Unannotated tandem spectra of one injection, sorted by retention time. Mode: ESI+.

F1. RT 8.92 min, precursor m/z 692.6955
MAIN PEAKS:
692.7028	657.5815
OTHER PEAKS:
59.0633	674.6600	393.3322	675.5908	339.2901	59.0766	674.6425	634.6650	674.6177	307.2699	672.5327	264.2698	97.1060

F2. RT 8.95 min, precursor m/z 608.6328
MAIN PEAKS:
608.6360	268.2990	590.6225
OTHER PEAKS:
340.3624	591.5613	286.3095	590.5972	133.0832	286.3266

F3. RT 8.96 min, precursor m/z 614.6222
MAIN PEAKS:
264.2685	614.6158	281.0145	579.3784	295.0312
OTHER PEAKS:
549.3220

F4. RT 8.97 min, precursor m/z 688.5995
MAIN PEAKS:
688.5966
OTHER PEAKS:
650.4709	264.2675	653.4153	444.3458	547.2692	483.3749	264.2845

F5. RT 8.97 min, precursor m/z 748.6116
MAIN PEAKS:
748.6093
OTHER PEAKS:
184.0756	432.3485	731.6091	688.5745	308.2985	209.0019

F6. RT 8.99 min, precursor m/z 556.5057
MAIN PEAKS:
556.5049	165.0882
OTHER PEAKS:
195.0584

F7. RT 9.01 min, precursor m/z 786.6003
MAIN PEAKS:
786.5956	358.2169
OTHER PEAKS:
184.0731	165.0910	784.1290

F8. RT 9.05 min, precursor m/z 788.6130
MAIN PEAKS:
359.2209	358.2166	360.2238
OTHER PEAKS:
184.0735	165.0912	166.0948

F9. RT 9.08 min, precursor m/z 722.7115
MAIN PEAKS:
722.7122
OTHER PEAKS:
59.0644	646.6443	705.5094	670.6744	581.5521	704.6909	282.2764	278.2924	581.5320	369.3471

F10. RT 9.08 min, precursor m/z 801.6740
MAIN PEAKS:
801.6808	184.0736
OTHER PEAKS:
741.5872	783.6735	219.1798	783.5931	86.0994

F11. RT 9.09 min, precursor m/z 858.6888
MAIN PEAKS:
195.0363	184.0753
OTHER PEAKS:
116.9674	646.6461	853.7265	664.6695	798.4368	793.5297	793.5774	763.5317

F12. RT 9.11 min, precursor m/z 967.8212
MAIN PEAKS:
967.8152	184.0736
OTHER PEAKS:
964.7254	773.5368	907.6158	195.0359	685.5825	905.7449	773.6152	685.5234	609.4468	685.5511	964.7604	949.7820	686.6614	891.7084

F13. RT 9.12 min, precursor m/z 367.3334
MAIN PEAKS:
367.3354	145.1051
OTHER PEAKS:
306.9489	159.1150	81.0720	133.1010	157.1005	129.0740	119.0849	171.1132	147.1196

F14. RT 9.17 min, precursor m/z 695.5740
MAIN PEAKS:
580.5378	369.3541
OTHER PEAKS:
327.2493	309.2433

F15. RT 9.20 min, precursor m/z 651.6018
MAIN PEAKS:
651.6079	369.3492
OTHER PEAKS:
257.2226	369.3702	633.6377	649.5355	415.2068	397.2691	163.1483	149.1344	109.1030

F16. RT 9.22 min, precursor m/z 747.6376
MAIN PEAKS:
747.6397
OTHER PEAKS:
59.0641	711.5749	184.0748	343.2184	184.0889	745.3069	687.5743	69.0467

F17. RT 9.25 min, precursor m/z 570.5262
MAIN PEAKS:
570.5265	165.0906	142.1581	429.3706
OTHER PEAKS:
195.0360	553.5129	400.9450	205.1259

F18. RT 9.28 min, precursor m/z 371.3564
MAIN PEAKS:
195.0359	116.9687	329.0063	371.3544	310.9946
OTHER PEAKS:
268.9507	329.0222	353.0445	184.8560	266.9978	355.0757	134.9766	231.2013	88.9378	286.9594	192.8980	129.0557	250.9661	237.0830	118.9836	159.0143	252.9552

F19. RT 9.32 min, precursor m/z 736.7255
MAIN PEAKS:
577.5162	701.5792	463.3814	736.7243	437.3642	549.4854	465.3920
OTHER PEAKS:
179.0001	431.2770	719.5772	718.6326	683.5734	660.6603	495.4615	59.0640	685.5139	549.5276	491.4124	268.2991	449.2861	179.0097

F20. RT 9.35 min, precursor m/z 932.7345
MAIN PEAKS:
932.7377	621.4861
OTHER PEAKS:
623.5052	915.7108	603.5207	625.5231	587.4625	611.4721	661.4807	897.7598	649.5193	897.7006	896.7288	597.5020	339.2886	929.7753	929.8367	277.2131	623.5330	311.2552	647.5268	613.4875

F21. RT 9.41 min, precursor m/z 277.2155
MAIN PEAKS:
277.2174	217.0223
OTHER PEAKS:
93.0717	135.1163	133.1007	121.1028	79.0580	57.0713	117.0709	179.1378	165.1253	157.0144	123.1217

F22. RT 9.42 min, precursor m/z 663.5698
MAIN PEAKS:
369.3519	663.5641	295.2284	495.2668	607.3849	551.3230	277.2160
OTHER PEAKS:
295.2479	149.1311	293.2130	161.1358	439.2272	243.2097	147.1191	215.1800	135.1139	383.1463	551.3566	203.1777

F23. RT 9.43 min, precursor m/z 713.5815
MAIN PEAKS:
713.5803
OTHER PEAKS:
439.3792	496.4474	685.5555	197.0783	495.4323	468.4216	317.2077	285.2582	345.2444	440.3776	163.1518	197.0976	496.4313

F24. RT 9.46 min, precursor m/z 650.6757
MAIN PEAKS:
650.6817	632.6689
OTHER PEAKS:
268.2996	296.3291	282.3163	382.4038	286.3182	354.3811	632.6180	633.6154

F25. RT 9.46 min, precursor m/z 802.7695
MAIN PEAKS:
802.7655	522.5240	784.7559
OTHER PEAKS:
184.0725	784.5813	540.5358	504.5200	505.4249	601.5170	564.5305	503.4117	256.2594	715.4515	504.5018

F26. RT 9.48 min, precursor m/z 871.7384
MAIN PEAKS:
871.7330	615.5024	589.4777
OTHER PEAKS:
195.0370	277.2180	577.5371	577.5074	811.4747	575.5172	313.2745	868.7663	547.4872	579.5126	560.4719	854.6854	853.7413	184.0686	549.4830	195.0600	277.2310	748.7274	297.2091

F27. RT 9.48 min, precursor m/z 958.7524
MAIN PEAKS:
958.7568	649.5157
OTHER PEAKS:
647.5079	941.7184	623.5082	764.5641	671.4988	643.4604	764.5884	900.6906	605.5481	613.4784	385.2665	941.7659	613.4975	339.2933	955.6195	923.7134	637.4938	898.4355	897.5370	645.4802

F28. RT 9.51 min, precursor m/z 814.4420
MAIN PEAKS:
814.4463
OTHER PEAKS:
184.0728	599.5101	812.0839	543.4380	797.6810	573.4918	547.4807	603.5320	601.5185	517.4337	603.5427	796.3589	311.2652	573.5143	517.4113

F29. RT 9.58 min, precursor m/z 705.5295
MAIN PEAKS:
705.5248
OTHER PEAKS:
265.2535	423.2753	349.2692	405.2713	387.2556	293.2866	215.1497	607.4765	423.2951	184.0694	135.1116	435.2492

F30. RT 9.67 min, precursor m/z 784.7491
MAIN PEAKS:
784.7566	184.0730	264.2682
OTHER PEAKS:
502.4959	523.4719

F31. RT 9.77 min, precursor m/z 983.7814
MAIN PEAKS:
983.7913	898.7062
OTHER PEAKS:
925.7037	923.5364	923.6876	59.0626	601.5167	847.6707	789.6613	88.0778	980.6433	920.6227	917.7146	895.7537	445.3710	59.0696	980.6720	789.6256	923.7165

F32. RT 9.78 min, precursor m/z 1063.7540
MAIN PEAKS:
1063.7545	195.0363
OTHER PEAKS:
116.9703	827.7696	923.7241	998.7887	985.7675	917.7320	873.7044	184.0777	1046.0372

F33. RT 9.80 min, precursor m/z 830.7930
MAIN PEAKS:
533.4562	559.4704	535.4716	571.4709	573.4879	813.7002	548.5398	599.5027	812.7855	566.5557	561.4897
OTHER PEAKS:
545.4583	547.4742	587.5001	550.5551	585.4890	531.4380	557.4576	601.5185	261.2210	828.0919	575.4996

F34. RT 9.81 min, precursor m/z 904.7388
MAIN PEAKS:
904.7342
OTHER PEAKS:
559.4774	559.4563	886.6666	649.5053	577.5393	759.6239	337.2704	339.2883	287.2403	844.4636	645.5103	591.4944

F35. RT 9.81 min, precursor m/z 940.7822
MAIN PEAKS:
940.7894	601.5188	603.5341	923.7427
OTHER PEAKS:
628.5337	627.5285	629.5389	625.5152	579.5327	874.6985	578.5193	638.4746	265.2560	600.5002	660.4057	641.4078	628.5538	602.5356	922.6905	882.7562	845.5236

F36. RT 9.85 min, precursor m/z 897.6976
MAIN PEAKS:
897.6900	599.5015	597.4863	600.5034
OTHER PEAKS:
880.7300	601.5086	602.5143	598.4909	877.7273	879.7310	569.4506	595.4724	593.4561	337.2719	894.8637	604.5341	261.2245	263.2364	894.8173	894.7587	243.2101	505.4383

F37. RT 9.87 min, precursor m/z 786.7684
MAIN PEAKS:
786.7693	184.0731	264.2689
OTHER PEAKS:
530.5278	516.5161	784.1085	236.2350	358.2149	506.5393	502.4943	504.5246

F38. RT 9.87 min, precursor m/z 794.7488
MAIN PEAKS:
579.5247	521.4471	578.5215	520.4417	495.4339	577.5101	549.4819	496.4442	497.4485	523.4610	522.4577	550.4866	551.4929	548.4687	494.4292	519.4412	576.5071
OTHER PEAKS:
493.4246	777.6888	575.4985	184.0733	547.4684

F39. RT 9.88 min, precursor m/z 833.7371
MAIN PEAKS:
823.6765
OTHER PEAKS:
579.4991	573.4789	815.6702	521.4582	543.4362	816.7057	59.0666	547.4740	831.0610	597.4866	799.6226	567.4288	569.4552	541.4287	773.6054	535.4780	184.0726	553.4841	815.7667	815.8271

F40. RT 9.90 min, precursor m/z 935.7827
MAIN PEAKS:
935.7748	850.6940
OTHER PEAKS:
923.7125	59.0645	918.7433	645.4739	918.7298	932.7714	636.4761	621.2901

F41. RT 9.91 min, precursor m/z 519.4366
MAIN PEAKS:
519.4415
OTHER PEAKS:
137.1348	147.0643	281.0452

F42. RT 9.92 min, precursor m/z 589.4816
MAIN PEAKS:
589.4824	395.0732	201.0454
OTHER PEAKS:
133.1078	197.0797	355.2699	217.2014	147.1208	175.1501	553.3810	229.1946	225.1614	195.0347

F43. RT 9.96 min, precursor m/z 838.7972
MAIN PEAKS:
838.7971	577.5201
OTHER PEAKS:
558.5625	264.2686	551.5012	565.4805	761.5037	773.5443	262.2510	549.4835	236.2366	539.4873	539.4654	779.6227	336.3232	584.5736	836.1546	836.0834	626.9874	556.5373	565.5081	556.5517

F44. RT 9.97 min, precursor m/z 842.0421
MAIN PEAKS:
264.2704	824.0114	580.5190	265.2798	577.5246	578.5244	629.9855	571.4705	579.5226	576.4941	561.5610	266.2742	184.0688	585.5607	580.5503	560.5538	558.5583	237.2413	630.0057	262.2544
OTHER PEAKS:
628.9953	551.4997

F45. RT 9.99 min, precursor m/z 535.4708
MAIN PEAKS:
535.4745
OTHER PEAKS:
197.0777	197.0909	135.1163

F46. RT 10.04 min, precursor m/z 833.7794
MAIN PEAKS:
536.4746	574.4923	562.4900	535.4713	576.5062	551.5582	560.4756	561.4849	573.4857	575.5029	816.7166	534.4582	559.4727	538.4907	815.8082	548.4758	550.5562
OTHER PEAKS:
533.4580	588.5050	569.5734	547.4733	537.4864

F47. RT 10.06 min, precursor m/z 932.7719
MAIN PEAKS:
932.7668
OTHER PEAKS:
914.8349	587.4952	914.8694	850.7010	645.5171	611.4930	175.1458	659.5465	652.6022	650.6325	647.4952	631.6314	611.5158	264.2675	577.5408	121.1050	175.1514	605.5499	603.5382	577.5239	313.2721

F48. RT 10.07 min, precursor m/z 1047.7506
MAIN PEAKS:
1047.7469	195.0354
OTHER PEAKS:
625.5302	901.7250	649.5060	339.2889	116.9682	925.7194	265.2493	649.5397	927.7248	134.9749	902.7372	889.7559	853.7159	671.4842

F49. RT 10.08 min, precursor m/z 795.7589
MAIN PEAKS:
522.4593	550.4906	496.4435	521.4553	524.4736	578.5206	549.4863	495.4408	523.4718
OTHER PEAKS:
577.5162	552.5073	551.5049	778.7032	793.1979

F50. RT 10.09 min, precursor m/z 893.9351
MAIN PEAKS:
605.5383	606.5435	578.5201	604.5359	858.7117	579.5276	580.5310	577.5073	576.5153	828.6547	576.3837	876.7674	603.5330
OTHER PEAKS:
623.5032	550.4846	575.3801	324.0999	611.3904	876.7184	611.4681	597.4758	593.4977

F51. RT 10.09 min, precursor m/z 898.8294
MAIN PEAKS:
881.7492	601.5136	599.4960	603.5256	600.5066	602.5221	598.4913	577.5094	576.5057	575.4970	625.5098	627.5281
OTHER PEAKS:
597.4880	863.7388	626.5214	624.5037	574.4925	339.2879	895.9225	605.5411	551.4935	604.5375

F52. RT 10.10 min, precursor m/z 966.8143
MAIN PEAKS:
966.8123	575.5071	577.5166
OTHER PEAKS:
603.5383	949.7812	655.5929	653.5574	651.5309	600.4995	846.5530	623.4939	429.3688	669.5393	655.5620	649.5167	88.0785	601.5248	576.5031	446.3765	949.7416	661.4699	645.5602

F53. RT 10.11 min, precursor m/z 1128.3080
MAIN PEAKS:
1128.3198
OTHER PEAKS:
429.0854	503.1075	221.0853	355.0699	295.0998	281.0511	429.1123	239.0874	400.9842	355.0820

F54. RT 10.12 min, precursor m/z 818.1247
MAIN PEAKS:
606.0453	266.2757	559.5576	520.5527	377.0576

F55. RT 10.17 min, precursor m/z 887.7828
MAIN PEAKS:
887.7754	575.5021	599.5013	601.5178	573.4858	855.7396
OTHER PEAKS:
577.5200	263.2368	337.2726	313.2730	869.8481	239.2365	837.7330	319.2617	603.5344	339.2876	59.0642	245.2256	525.4648	571.6987	311.2572	149.1324

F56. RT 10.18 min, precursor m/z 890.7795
MAIN PEAKS:
577.5190	603.5353	579.5334	586.5936	264.2695
OTHER PEAKS:
575.5051	873.7501	617.5168	855.7479	872.8494	364.3638	634.6323	265.2502	549.4981	887.9507	887.8939	591.4943

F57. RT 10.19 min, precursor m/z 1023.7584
MAIN PEAKS:
195.0364	1023.7618	601.5197	649.5099
OTHER PEAKS:
168.9833	877.7256	599.5056	878.7345	879.7354	651.5267	651.5532	135.1215	116.9658	265.2517	963.7901	877.7638	676.5522	675.5435	247.2564	927.7561	877.7115	877.7387

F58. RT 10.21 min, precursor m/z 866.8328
MAIN PEAKS:
866.8332	586.5913	264.2686
OTHER PEAKS:
262.2536	577.5197	364.3571	612.6027	610.5927	584.5804	236.2364	863.9659	579.5227	551.4888	578.5313

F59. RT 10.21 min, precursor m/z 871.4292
MAIN PEAKS:
575.5062	599.5026	586.5933	573.4889	855.7446	264.2702
OTHER PEAKS:
601.5140	855.7676	577.5163	573.5084	262.2578	853.5696	195.0371	576.5140

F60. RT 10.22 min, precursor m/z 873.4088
MAIN PEAKS:
575.5033	599.5040	573.4882	855.7451	577.5181	601.5182
OTHER PEAKS:
576.5070	600.5073	856.7453	263.2368	837.7339	261.2210

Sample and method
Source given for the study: Homo sapiens/Rattus norvegicus
Method: QTOF positive mode
Title: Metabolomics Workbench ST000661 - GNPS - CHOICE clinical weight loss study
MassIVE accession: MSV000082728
